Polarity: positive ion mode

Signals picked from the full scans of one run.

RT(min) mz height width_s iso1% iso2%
4.24 650.690 5.0e3 2 - -
4.24 656.694 5.0e3 2 - -
4.24 755.145 4.4e3 2 - -
4.24 656.132 4.2e3 2 - -
4.24 786.593 4.0e3 1 - -
4.25 307.180 6.2e3 2 - -
4.26 455.290 1.1e4 2 27 -
4.26 314.136 4.4e3 3 - -
4.27 247.244 1.4e4 3 - -
4.28 479.143 2.2e4 3 19 107
4.28 439.161 4.7e3 3 - -
4.28 851.705 4.7e3 7 - -
4.28 429.239 4.5e3 3 - -
4.29 290.074 7.4e3 5 - -
4.29 851.869 4.3e3 3 - -
4.29 202.216 6.4e3 2 - -
4.29 929.125 4.5e3 3 - -
4.30 398.341 4.6e3 2 - -
4.31 353.229 7.0e3 3 - -
4.31 369.194 3.9e3 3 - -
4.31 262.113 5.1e3 2 - -
4.32 245.138 4.0e3 3 - -
4.35 199.182 1.7e4 3 12 -
4.35 262.236 5.9e3 3 - -
4.35 272.936 7.3e3 2 - -
4.37 716.456 5.3e4 2 34 8
4.37 558.361 2.5e4 2 28 -
4.37 738.438 4.4e3 3 53 -
4.37 252.636 9.0e3 2 - -
4.38 412.285 2.6e4 2 26 18
4.38 430.294 1.9e4 3 25 7
4.38 504.265 1.0e4 3 26 -
4.38 488.295 6.8e3 3 33 -
4.38 272.933 8.3e3 4 - -
4.39 245.135 6.5e3 3 - -
4.40 246.151 1.7e4 4 13 -
4.40 245.138 5.9e3 3 - -
4.44 257.975 4.7e3 8 - -
4.46 273.955 4.8e3 21 - -
4.47 165.046 4.0e3 77 - -
4.47 257.979 4.7e3 10 - -
4.51 298.046 3.1e4 1 - -
4.51 198.940 1.3e4 106 - -
4.51 318.878 1.0e4 1 - -
4.51 101.951 7.8e3 1 - -
4.51 151.035 6.9e3 33 - -
4.51 280.095 4.8e3 2 - -
4.52 272.933 9.2e3 15 - -
4.52 185.022 4.1e3 23 - -
4.54 141.958 4.7e3 30 - -
4.56 557.219 5.4e3 3 28 -
4.60 287.173 1.0e4 3 17 -
4.60 265.190 4.2e3 3 - -
4.61 257.975 4.7e3 8 - -
4.62 367.135 8.3e3 3 17 -
4.62 282.907 3.9e3 8 - -
4.64 250.177 8.1e3 6 15 -
4.65 123.040 1.1e4 124 - -
4.66 160.987 7.9e3 106 - -
4.67 128.019 1.4e4 124 - -
4.67 279.092 9.7e3 76 - -
4.68 239.966 9.4e3 32 - -
4.68 362.196 4.4e3 3 - -
4.69 290.944 4.5e3 106 - -
4.69 271.188 9.2e3 3 15 -
4.70 282.907 4.2e3 3 - -
4.71 257.979 4.3e3 2 - -
4.71 344.212 4.5e3 3 38 -
4.71 282.903 3.9e3 3 - -
4.72 225.195 2.8e4 3 - -
4.72 223.063 6.1e3 2 - -
4.72 169.042 3.9e3 3 - -
4.73 308.125 5.0e3 3 - -
4.73 292.153 4.5e4 3 13 -
4.75 156.041 5.0e3 123 - -
4.77 219.896 3.8e3 3 - -
4.78 359.289 6.6e3 3 - -
4.78 260.166 4.6e3 2 - -
4.79 257.975 4.8e3 7 - -
4.80 369.107 7.4e3 3 18 -
4.80 219.899 3.8e3 3 - -
4.81 231.907 6.3e3 39 - -
4.81 143.996 4.1e4 106 - -
4.82 282.903 4.1e3 2 - -
4.83 355.263 2.2e4 3 21 -
4.83 373.271 7.0e3 3 26 -
4.83 353.156 6.3e3 3 - -
4.83 208.943 4.1e3 105 - -
4.84 272.933 9.7e3 25 - -
4.84 282.907 4.2e3 9 - -
4.84 169.045 4.7e3 25 - -
4.85 309.132 1.9e4 3 14 -
4.85 232.927 9.1e3 123 - -
4.86 475.241 6.6e3 3 25 -
4.86 365.279 4.6e3 3 - -
4.88 139.018 6.5e3 123 - -
4.88 215.092 4.5e3 50 - -
4.90 299.183 3.0e4 3 14 -
4.90 488.268 5.9e3 3 28 -
4.90 282.903 4.1e3 3 - -
4.90 414.299 3.7e4 3 23 3
4.90 472.301 4.4e3 3 29 -
4.91 219.896 4.1e3 9 - -
4.91 158.961 7.7e3 122 - -
4.92 128.951 1.2e4 107 - -
4.93 230.246 3.2e4 3 15 -
4.93 130.967 2.0e4 49 - -
4.95 344.220 4.2e3 3 - -
4.95 257.979 4.2e3 3 - -
4.96 290.269 4.0e4 3 18 -
4.97 614.182 4.6e3 3 - -
4.98 385.305 7.6e3 3 20 -
4.98 288.291 7.3e3 7 20 -
4.98 245.080 5.1e3 3 - -
4.99 257.975 4.3e3 2 - -
5.01 414.299 3.2e4 3 25 -
5.01 488.267 5.5e3 3 28 -
5.01 432.309 4.0e3 3 32 -
5.01 472.296 3.9e3 4 37 -
5.01 362.890 2.5e4 3 - -
5.01 318.879 1.0e4 2 - -
5.01 280.098 7.3e3 3 - -
5.02 214.090 4.0e4 124 - -
5.02 158.027 2.0e4 125 - -
5.02 273.955 5.2e3 23 - -
5.02 169.046 4.8e3 88 - -
5.03 254.249 4.7e3 3 - -
5.03 272.257 7.6e3 2 - -
5.03 254.246 4.4e3 3 - -
5.04 142.976 2.5e4 124 - -
5.05 255.945 1.7e4 87 - -
5.06 239.969 9.6e3 1 - -
5.06 112.978 1.2e4 121 - -
5.07 200.238 4.6e4 3 12 -
5.08 257.979 4.7e3 13 - -
5.09 288.291 2.8e4 3 15 -
5.09 443.233 8.6e3 3 - -
5.11 491.230 3.6e4 2 20 53
5.11 215.158 3.4e4 3 12 -
5.11 535.205 1.6e4 3 24 107
5.11 184.002 1.1e4 116 - -
5.11 492.231 8.9e3 3 - -
5.11 318.106 8.4e3 4 15 51
5.11 257.975 4.4e3 3 - -
5.11 219.896 4.0e3 31 - -
5.12 391.194 5.6e3 3 25 35
5.12 282.903 4.6e3 2 - -
5.15 254.246 1.2e4 4 17 -
5.16 254.249 1.2e4 3 16 -
5.16 272.936 9.3e3 3 - -
5.16 231.907 6.2e3 61 - -
5.16 348.989 4.0e3 5 - -
5.16 214.252 1.8e4 3 - -
5.16 218.151 4.4e3 106 - -
5.16 348.214 4.2e3 3 - -
5.18 327.179 3.9e3 4 - -
5.20 256.299 5.8e3 3 17 -
5.22 230.246 2.4e4 3 15 -
5.22 228.267 6.7e3 3 18 -
5.23 273.955 4.7e3 13 - -
5.23 344.281 8.0e3 3 20 -
5.24 257.975 4.4e3 8 21 -
5.24 90.526 4.2e3 2 - -
5.25 282.907 4.5e3 10 - -
5.27 134.117 7.7e3 123 - -
5.27 126.989 4.3e3 121 - -
5.28 238.216 4.3e3 4 - -
5.29 358.216 8.3e3 3 28 -
5.29 839.663 4.0e3 3 - -
5.30 839.460 4.7e3 3 - -
5.33 280.263 3.2e4 3 - -
5.33 174.127 1.5e4 3 13 -
5.33 298.275 6.1e3 3 18 -
5.33 369.310 5.3e3 3 24 -
5.33 209.190 4.7e3 6 19 -
5.35 324.235 8.2e3 3 28 -
5.36 372.234 6.3e3 3 - -
5.38 97.992 3.7e4 124 - -
5.38 272.936 9.6e3 3 - -
5.39 185.115 4.2e3 71 - -
5.40 627.534 3.9e3 24 - -
5.41 453.170 6.6e3 6 27 11
5.41 437.193 1.8e4 4 23 5
5.41 415.211 6.1e3 4 - -
5.42 239.969 9.3e3 2 - -
5.42 627.540 4.1e3 4 - -
5.44 346.199 4.0e4 3 17 2
5.44 362.173 4.7e3 4 - -
5.44 429.368 3.4e4 3 22 4
5.44 268.261 6.7e3 2 21 -
5.45 459.465 3.3e4 3 2 -
5.45 238.109 1.8e4 3 24 -
5.45 325.138 8.0e3 3 16 -
5.45 307.127 7.7e3 3 19 -
5.45 159.076 7.1e3 3 - -
5.45 482.324 4.8e3 3 - -
5.45 521.217 4.6e3 3 27 -
5.46 238.112 1.6e4 3 - -
5.49 395.326 5.2e3 3 27 -
5.49 337.233 5.2e3 6 - -
5.49 293.209 8.7e3 5 17 -
5.50 468.308 7.3e3 3 24 -
5.50 370.295 5.9e3 3 - -
5.50 282.903 3.9e3 3 - -
5.51 302.305 4.2e4 3 18 -
5.51 457.230 5.9e3 3 30 -
5.51 279.097 3.9e4 2 18 -
5.51 215.924 3.1e4 1 - -
5.51 298.045 2.5e4 2 - -
5.51 88.954 1.6e4 2 - -
5.51 316.055 8.4e3 1 - -
5.51 188.918 8.4e3 1 - -
5.51 345.884 7.9e3 2 - -
5.51 273.955 6.2e3 25 - -
5.52 167.012 1.9e4 119 - -
5.52 539.208 1.2e4 3 21 -
5.52 239.966 1.0e4 17 - -
5.52 151.035 5.5e3 74 - -
5.52 257.975 4.2e3 11 - -
5.52 199.188 4.8e3 116 - -
5.53 531.265 4.9e3 3 27 -
5.53 357.277 4.1e3 3 32 -
5.53 258.278 4.0e3 3 - -
5.54 318.300 1.6e4 3 18 -
5.55 256.168 3.8e3 3 - -
5.55 272.200 1.0e4 3 19 -
5.56 82.014 4.0e3 123 - -
5.57 288.200 1.6e4 3 16 5
5.59 282.907 4.0e3 3 - -
5.59 627.532 3.9e3 12 - -
5.60 455.384 1.3e4 3 28 -
5.60 272.933 8.7e3 10 - -
5.60 426.261 5.9e3 3 25 -
5.61 382.314 9.3e3 3 22 -
5.62 175.132 5.4e3 3 - -
5.62 149.060 5.4e3 3 - -
5.62 104.106 2.9e4 3 5 -
5.62 253.633 1.9e4 3 25 -
5.62 490.288 1.1e4 3 22 16
5.62 321.130 7.7e3 3 19 -
5.62 552.259 7.6e3 3 - -
5.62 295.607 4.0e3 3 - -
5.63 357.278 5.4e3 3 27 -
5.65 263.201 1.3e4 4 - -
5.65 282.281 4.3e3 3 - -
5.66 110.008 1.1e4 123 - -
5.66 518.323 8.1e3 3 28 -
5.67 350.254 5.0e3 5 28 -
5.67 257.975 3.8e3 24 - -
5.68 627.533 3.9e3 35 - -
5.68 494.322 1.8e4 4 - -
5.68 542.320 4.5e3 3 - -
5.70 255.945 1.4e4 8 - -
5.70 228.270 2.4e4 2 17 -
5.73 284.292 2.1e4 3 16 -
5.73 322.270 1.4e4 3 20 -
5.73 300.289 3.6e4 3 18 -
5.73 252.269 8.2e3 4 19 -
5.73 266.284 7.9e3 2 - -
5.74 289.139 5.3e4 3 13 2
5.74 149.060 7.9e3 3 - -
5.74 264.268 6.4e3 3 - -
5.74 61.008 5.3e3 123 - -
5.76 337.076 1.1e4 2 24 25
5.77 311.257 4.1e3 3 23 -
5.77 282.907 4.0e3 2 - -
5.77 416.338 1.3e4 3 25 -
5.77 490.222 6.9e3 3 25 -
5.77 245.615 6.7e3 4 24 -
5.77 474.255 6.2e3 3 - -
5.77 447.180 6.0e3 3 19 -
5.77 410.264 5.0e3 3 26 -
5.77 434.266 4.0e3 3 24 -
5.79 242.282 9.8e3 4 18 -
5.79 374.315 5.1e3 4 27 -
5.80 275.644 3.8e3 4 - -
5.80 266.638 4.6e4 5 24 -
5.80 516.307 2.6e4 3 21 -
5.80 578.276 1.4e4 4 29 7
5.80 267.139 1.1e4 4 - -
5.80 494.553 9.9e3 2 - -
5.80 308.616 8.5e3 4 11 -
5.80 595.267 4.5e3 4 29 -
5.81 266.641 4.6e4 3 24 -
5.82 272.933 8.3e3 33 - -
5.83 255.193 2.4e4 3 13 -
5.83 255.942 1.3e4 2 - -
5.83 482.324 6.3e3 4 24 -
5.83 304.300 1.1e4 3 21 -
5.83 258.278 7.3e3 4 17 -
5.84 277.236 7.2e3 3 16 -
5.84 322.294 3.9e3 3 - -
5.85 321.262 1.4e4 3 - -
5.86 343.245 2.4e4 3 14 3
5.86 255.945 1.3e4 2 - -
5.86 527.131 7.4e3 4 24 12
5.86 511.155 1.3e4 4 23 -
5.86 256.299 4.4e3 4 - -
5.86 282.907 3.9e3 7 - -
5.88 284.295 8.4e3 4 18 -
5.88 337.273 7.1e3 4 - -
5.88 302.305 3.1e4 3 18 -
5.88 478.292 1.3e4 3 24 5
5.89 255.942 1.3e4 2 - -
5.90 415.352 1.6e4 3 23 -
5.90 502.292 2.0e4 3 21 -
5.90 361.272 7.4e3 6 27 -
5.90 568.340 5.1e3 3 - -
5.91 279.647 2.4e4 3 24 -
5.91 542.320 1.2e4 3 - -
5.91 604.291 6.1e3 3 32 -
5.92 291.646 7.8e3 3 33 -
5.92 544.338 3.1e4 3 27 5
5.93 440.277 4.8e3 3 25 -
5.94 231.907 5.0e3 19 - -
5.94 81.521 1.8e4 118 - -
5.94 255.945 1.3e4 23 - -
5.94 282.903 4.5e3 2 - -
5.95 239.969 8.6e3 3 - -
5.95 442.354 7.9e3 3 - -
5.95 215.092 4.5e3 68 - -
5.95 260.641 1.2e4 3 - -
5.96 566.275 4.6e3 3 34 -
5.97 526.292 2.3e4 3 23 -
5.98 398.325 3.4e4 4 21 -
5.98 303.647 1.2e4 3 32 -
5.99 516.239 1.5e4 3 20 -
5.99 603.292 1.5e4 4 - -
5.99 659.247 8.9e3 4 30 -
5.99 497.197 4.8e3 4 - -
5.99 473.197 1.7e4 3 21 -
5.99 500.273 1.7e4 3 21 -
5.99 258.623 1.4e4 3 28 -
5.99 337.273 1.1e4 4 23 -
5.99 460.280 8.4e3 4 23 -
5.99 479.187 7.0e3 4 - -
5.99 524.271 5.0e3 4 - -
5.99 455.188 4.6e3 4 27 -
5.99 540.237 4.1e3 1 - -
6.00 590.317 8.3e3 3 26 -
6.01 298.045 2.9e4 3 - -
6.01 318.879 9.0e3 2 - -
6.01 194.154 8.6e3 124 13 -
6.01 319.195 5.8e3 3 - -
6.01 273.955 5.2e3 16 - -
6.02 566.320 3.0e4 3 24 -
6.02 627.294 9.2e3 3 - -
6.02 330.124 7.7e3 5 - -
6.02 518.291 4.8e3 3 53 -
6.02 542.558 4.5e3 2 - -
6.02 291.646 2.7e4 4 32 -
6.02 520.752 2.1e4 2 - -
6.02 321.624 2.1e4 4 34 -
6.02 621.282 1.6e4 3 27 -
6.02 539.313 1.5e4 3 55 -
6.02 459.355 1.4e4 3 - -
6.02 457.399 1.4e4 4 23 -
6.02 558.293 1.4e4 3 21 -
6.02 483.246 1.0e4 2 - -
6.02 628.293 8.3e3 3 32 -
6.02 272.159 7.8e3 4 - -
6.02 588.313 7.5e3 4 - -
6.02 551.310 5.0e3 3 61 -
6.02 314.304 4.1e3 4 - -
6.02 520.873 4.0e3 2 - -
6.03 313.634 7.7e3 4 46 -
6.04 436.282 1.4e4 4 20 -
6.05 399.770 4.4e3 63 - -
6.06 472.340 4.4e3 3 - -
6.07 337.104 4.2e3 15 - -
6.07 185.115 4.2e3 16 - -
6.09 239.969 8.9e3 3 - -
6.10 330.337 1.5e4 3 18 -
6.11 466.293 1.0e4 3 20 -
6.11 448.341 2.3e4 3 28 5
6.12 235.169 1.1e4 3 20 -
6.12 386.326 5.1e3 3 27 -
6.13 508.340 3.7e4 3 21 -
6.13 273.646 7.3e3 4 29 -
6.13 530.321 4.0e3 4 26 -
6.14 528.306 4.6e3 3 26 -
6.14 313.273 2.8e4 3 21 -
6.14 246.623 7.0e3 4 25 -
6.14 492.242 4.9e3 4 - -
6.15 454.291 3.9e4 3 18 2
6.15 476.273 5.9e3 4 27 -
6.15 570.354 1.1e4 3 31 -
6.15 546.357 7.5e3 3 30 -
6.16 279.233 3.2e4 4 17 -
6.16 268.656 5.5e3 4 - -
6.17 496.567 4.0e4 3 4 -
6.17 580.292 3.8e4 3 25 5
6.17 462.298 3.4e4 3 19 3
6.17 184.073 1.6e4 3 - -
6.17 597.280 1.0e4 3 29 -
6.17 286.310 9.0e3 3 20 -
6.17 276.654 8.2e3 4 25 -
6.17 534.296 7.6e3 3 24 -
6.17 240.099 7.0e3 3 12 -
6.17 603.296 6.3e3 3 - -
